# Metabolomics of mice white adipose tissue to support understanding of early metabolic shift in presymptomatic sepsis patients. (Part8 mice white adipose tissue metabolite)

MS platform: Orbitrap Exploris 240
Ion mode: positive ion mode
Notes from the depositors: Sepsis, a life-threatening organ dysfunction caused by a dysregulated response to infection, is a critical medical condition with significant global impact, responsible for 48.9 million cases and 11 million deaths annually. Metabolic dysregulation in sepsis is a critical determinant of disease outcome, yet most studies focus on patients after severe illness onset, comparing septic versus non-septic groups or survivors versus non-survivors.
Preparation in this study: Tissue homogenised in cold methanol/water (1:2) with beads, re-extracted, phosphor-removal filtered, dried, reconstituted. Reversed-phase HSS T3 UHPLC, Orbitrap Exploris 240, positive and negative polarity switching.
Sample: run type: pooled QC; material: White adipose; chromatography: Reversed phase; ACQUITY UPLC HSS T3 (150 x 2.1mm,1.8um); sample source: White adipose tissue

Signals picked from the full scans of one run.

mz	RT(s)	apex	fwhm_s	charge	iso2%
89.085	750	8.7e4	48	-	-
579.362	750	8.1e4	12	-	-
510.400	752	1.8e5	7	1	-
272.258	752	8.2e4	70	-	-
564.359	752	7.7e4	56	-	-
297.082	753	7.8e4	4	-	-
517.778	754	8.8e4	57	-	-
187.096	754	7.4e4	11	-	-
287.269	754	7.1e4	30	-	-
200.165	755	9.6e4	16	-	-
326.147	755	7.6e4	30	-	-
131.070	755	7.5e4	35	-	-
193.159	755	7.1e4	21	-	-
653.406	756	7.1e4	11	-	-
557.348	757	8.8e4	24	-	-
230.183	757	7.1e4	16	-	-
716.552	757	1.4e5	7	-	-
150.112	757	7.6e4	5	-	-
213.160	758	8.1e4	57	-	-
207.159	759	9.0e4	47	-	-
734.571	760	8.4e4	7	-	-
199.133	760	7.9e4	30	-	-
291.195	760	7.6e4	3	-	-
672.526	761	2.3e5	9	1	-
174.962	761	9.0e4	32	-	-
477.301	761	8.6e4	32	-	-
113.096	761	8.5e4	99	-	-
315.134	761	8.0e4	26	-	-
244.227	763	7.8e4	6	-	-
579.361	763	7.5e4	7	-	-
628.499	763	3.6e5	12	1	-
103.050	763	7.7e4	18	-	-
127.075	765	8.1e4	90	-	-
584.473	766	4.0e5	12	1	-
521.829	766	8.1e4	17	-	-
150.112	766	7.1e4	47	-	-
143.070	767	9.5e4	14	-	-
131.070	767	8.3e4	29	-	-
197.117	767	7.6e4	72	-	-
532.710	767	7.4e4	9	-	-
313.310	768	7.5e4	24	-	-
625.588	768	7.2e4	9	-	-
285.221	769	1.1e5	7	-	-
540.447	769	4.0e5	13	1	-
121.101	769	8.9e4	130	-	-
152.969	769	7.1e4	33	-	-
67.054	770	7.5e4	16	-	-
445.120	772	1.6e5	5	-	-
172.170	772	7.8e4	41	-	-
331.889	772	7.1e4	66	-	-
359.243	773	8.1e4	22	-	-
521.773	773	7.8e4	118	-	-
716.552	773	7.6e4	4	-	-
496.421	773	4.4e5	12	1	-
494.173	773	1.2e5	6	-	-
719.703	774	7.5e4	5	-	-
215.126	774	7.2e4	45	-	-
103.075	775	7.6e4	34	-	-
168.102	775	7.1e4	19	-	-
452.395	775	3.2e5	12	1	-
511.327	775	8.2e4	8	-	-
304.261	776	2.9e5	6	-	-
408.368	776	1.7e5	14	-	-
190.988	777	8.8e4	22	-	-
103.050	777	7.9e4	8	-	-
601.374	777	7.3e4	17	-	-
281.912	778	9.5e4	210	-	-
296.899	778	8.4e4	282	-	-
744.453	779	7.4e4	7	-	-
391.342	779	7.6e4	5	-	-
628.499	780	2.0e5	7	-	-
243.195	780	9.4e4	115	-	-
315.134	780	8.3e4	14	-	-
143.070	780	7.5e4	30	-	-
183.174	780	7.3e4	60	-	-
181.987	780	7.1e4	7	-	-
362.326	780	4.2e5	5	1	-
374.307	780	2.0e5	6	-	-
557.348	780	9.8e4	19	-	-
394.352	780	8.3e4	43	-	-
111.080	780	8.1e4	28	-	-
215.126	780	7.7e4	7	-	-
579.361	780	7.4e4	15	-	-
239.237	781	2.6e5	7	-	-
683.543	781	2.2e5	4	1	-
379.263	781	1.3e5	5	-	-
388.323	781	9.4e4	7	-	-
373.310	781	7.6e4	3	-	-
467.301	781	7.5e4	8	-	-
115.039	782	1.4e5	44	-	-
257.248	782	9.6e4	12	-	-
85.101	782	9.4e4	51	-	-
584.473	782	2.1e5	7	-	-
446.802	782	8.9e4	19	-	-
543.842	782	8.6e4	15	-	-
631.392	783	9.5e4	7	-	-
270.279	784	1.6e5	9	-	-
177.956	784	7.3e4	55	-	-
225.185	786	7.3e4	49	-	-
540.447	786	2.1e5	8	1	-
716.552	786	8.6e4	7	-	-
336.326	786	8.5e4	5	-	-
213.160	786	8.1e4	47	-	-
470.812	788	7.4e4	20	-	-
429.369	788	7.1e4	5	-	-
97.101	788	7.4e4	11	-	-
631.392	789	8.3e4	20	-	-
187.133	789	7.4e4	10	-	-
672.525	790	1.4e5	10	1	-
326.147	790	8.0e4	33	-	-
143.107	790	8.0e4	32	-	-
67.054	790	7.2e4	6	-	-
445.288	792	7.9e4	10	-	-
579.361	792	8.8e4	23	-	-
628.499	794	1.8e5	10	1	-
521.829	794	7.6e4	7	-	-
434.852	795	7.2e4	43	-	-
471.795	795	7.0e4	11	-	-
584.473	796	2.6e5	11	1	-
315.134	797	7.8e4	70	-	-
163.075	797	7.7e4	51	-	-
528.768	797	7.2e4	24	-	-
541.451	798	1.1e5	8	-	-
540.447	800	2.6e5	11	-	-
656.495	800	8.0e4	12	-	-
804.489	800	7.9e4	18	-	-
365.303	801	7.6e4	5	-	-
103.050	801	7.0e4	26	-	-
496.421	803	3.2e5	11	1	-
694.496	803	8.9e4	34	-	-
361.222	803	7.6e4	12	-	-
291.195	803	7.3e4	43	-	-
336.326	803	7.0e4	5	-	-
135.117	804	7.2e4	10	-	-
612.468	805	9.4e4	14	-	-
153.127	805	7.4e4	32	-	-
408.368	807	1.0e5	26	-	-
653.406	807	7.5e4	9	-	-
452.395	808	2.1e5	12	1	-
521.829	808	9.7e4	10	-	-
568.442	809	1.1e5	15	-	-
369.384	809	7.5e4	11	-	-
87.077	810	2.4e5	24	-	-
565.855	811	7.9e4	42	-	-
230.890	811	7.9e4	37	-	-
427.391	811	1.8e5	7	-	-
279.232	811	8.1e4	45	-	-
187.133	811	7.6e4	11	-	-
215.126	813	7.5e4	24	-	-
207.174	813	7.3e4	9	-	-
507.793	813	9.1e4	152	-	-
350.326	813	7.3e4	32	-	-
347.125	813	7.1e4	24	-	-
760.463	814	1.1e5	11	-	-
543.842	814	8.7e4	32	-	-
87.077	815	2.4e5	34	-	-
303.289	815	1.6e5	11	-	-
319.284	815	8.2e4	7	-	-
141.001	816	7.4e4	6	-	-
524.415	817	1.2e5	10	-	-
601.374	817	9.0e4	22	-	-
702.214	817	8.8e4	13	-	-
150.112	817	7.8e4	52	-	-
579.361	818	8.2e4	8	-	-
716.552	819	9.2e4	6	-	-
480.390	822	9.9e4	9	-	-
446.802	822	7.6e4	24	-	-
760.464	822	7.1e4	9	-	-
672.525	823	1.2e5	8	-	-
431.777	823	7.4e4	30	-	-
366.373	824	2.2e5	34	1	-
88.022	824	7.8e4	75	-	-
340.394	826	1.0e5	28	-	-
357.300	826	8.3e4	9	-	-
470.812	826	7.6e4	34	-	-
199.126	826	7.6e4	60	-	-
190.988	826	7.1e4	72	-	-
628.499	827	1.7e5	7	1	-
379.282	828	8.6e4	7	-	-
601.374	828	7.1e4	11	-	-
744.454	828	7.6e4	7	-	-
319.284	829	7.1e4	13	-	-
584.473	831	2.1e5	7	1	-
518.812	832	8.5e4	57	-	-
253.946	832	7.4e4	7	-	-
348.311	832	7.1e4	7	-	-
213.185	833	7.1e4	61	-	-
540.447	834	2.5e5	8	1	-
415.211	835	7.9e4	165	-	-
524.416	836	7.5e4	4	-	-
308.295	836	9.7e4	8	-	-
249.206	836	9.0e4	57	-	-
496.421	838	3.0e5	7	1	-
131.070	838	8.3e4	97	-	-
434.852	840	7.3e4	35	-	-
543.842	841	9.2e4	28	-	-
269.211	841	7.7e4	126	-	-
359.352	841	7.5e4	13	-	-
670.233	842	2.5e5	45	-	-
633.280	842	7.9e4	33	-	-
452.395	842	3.0e5	8	1	-
469.329	842	7.8e4	31	-	-
281.247	842	7.7e4	58	-	-
272.258	843	8.5e4	72	-	-
532.710	843	7.2e4	19	-	-
361.222	843	7.1e4	28	-	-
320.316	843	7.1e4	5	-	-
303.289	844	2.6e5	7	-	-
568.442	844	9.0e4	10	-	-
408.368	844	2.4e5	7	-	-
207.159	844	7.9e4	40	-	-
215.126	844	7.6e4	17	-	-
448.350	844	7.4e4	26	-	-
694.496	845	9.8e4	9	-	-
391.342	845	8.4e4	6	-	-
136.990	845	8.1e4	106	-	-
691.351	845	8.0e4	8	-	-
653.407	845	7.7e4	13	-	-
380.301	845	7.5e4	15	-	-
654.259	846	5.8e5	45	-	-
518.369	846	1.0e5	9	-	-
517.778	846	9.2e4	103	-	-
168.102	846	8.4e4	17	-	-
521.829	846	8.7e4	40	-	-
103.075	846	8.5e4	57	-	-
420.405	846	7.7e4	11	-	-
127.075	847	8.1e4	56	-	-
632.277	848	2.5e5	45	-	-
347.316	848	1.5e5	8	-	-
528.768	848	8.4e4	44	-	-
177.956	848	7.4e4	72	-	-
364.342	848	1.9e5	7	-	-
655.262	848	1.8e5	40	-	-
365.303	848	7.6e4	22	-	-
511.327	848	7.3e4	6	-	-
649.303	849	3.6e5	45	1	-
524.416	849	9.3e4	7	-	-
565.855	849	7.6e4	18	-	-
573.358	849	7.2e4	5	-	-
199.126	849	7.1e4	5	-	-
297.279	850	1.6e5	9	-	-
518.813	850	7.1e4	17	-	-
554.411	851	8.3e4	32	-	-
671.236	852	7.7e4	21	-	-
331.889	852	7.6e4	39	-	-
445.288	852	7.5e4	28	-	-
369.384	853	7.9e4	14	-	-
181.987	854	7.5e4	38	-	-
477.301	855	9.3e4	55	-	-
565.855	855	9.3e4	14	-	-
313.178	855	7.0e4	21	-	-
548.452	856	1.7e5	28	-	-
694.496	856	7.3e4	18	-	-
631.392	857	8.3e4	68	-	-
551.346	857	7.9e4	15	-	-
467.301	857	7.5e4	11	-	-
115.039	858	1.4e5	70	-	-
285.206	858	7.1e4	17	-	-
543.842	859	8.3e4	10	-	-
564.359	859	7.8e4	61	-	-
249.206	861	7.9e4	24	-	-
153.127	862	8.4e4	42	-	-
512.416	862	7.8e4	63	-	-
665.460	863	7.9e4	32	-	-
439.379	863	7.5e4	11	-	-
457.329	863	7.7e4	9	-	-
402.358	863	7.1e4	8	-	-
804.489	864	7.8e4	26	-	-
553.116	865	7.6e4	11	-	-
106.086	865	7.1e4	36	-	-
407.186	865	1.0e5	12	-	-
475.173	865	9.5e4	11	-	-
97.101	865	7.7e4	22	-	-
495.224	866	9.3e4	176	-	-
229.143	866	8.7e4	40	-	-
341.269	866	8.3e4	9	-	-
371.226	867	8.1e4	15	-	-
163.075	867	7.7e4	55	-	-
319.284	867	7.1e4	11	-	-
230.183	867	7.4e4	21	-	-
684.203	867	7.3e4	71	-	-
210.110	867	7.3e4	23	-	-
361.222	867	7.3e4	21	-	-
332.290	867	7.2e4	8	-	-
551.345	868	7.7e4	11	-	-
206.988	868	7.5e4	26	-	-
356.279	869	1.6e5	7	-	-
265.180	869	7.2e4	8	-	-
365.303	869	7.4e4	19	-	-
557.348	870	8.2e4	10	-	-
103.075	871	7.3e4	11	-	-
67.054	873	7.4e4	11	-	-
218.211	874	7.3e4	4	-	-
334.308	875	1.0e5	13	-	-
719.703	876	7.4e4	20	-	-
135.102	876	7.2e4	14	-	-
471.796	877	8.3e4	13	-	-
521.829	878	7.3e4	5	-	-
313.330	878	6.2e5	16	-	-
181.987	879	7.8e4	10	-	-
184.144	882	8.6e4	12	-	-
521.773	882	7.2e4	38	-	-
587.868	884	7.4e4	21	-	-
249.206	884	7.7e4	22	-	-
565.855	887	8.4e4	23	-	-
412.379	889	2.6e5	8	-	-
477.301	890	9.5e4	24	-	-
413.382	891	8.3e4	6	-	-
380.301	892	7.3e4	7	-	-
701.409	892	7.1e4	11	-	-
628.195	894	6.6e5	7	1	40
723.589	895	7.5e4	5	-	-
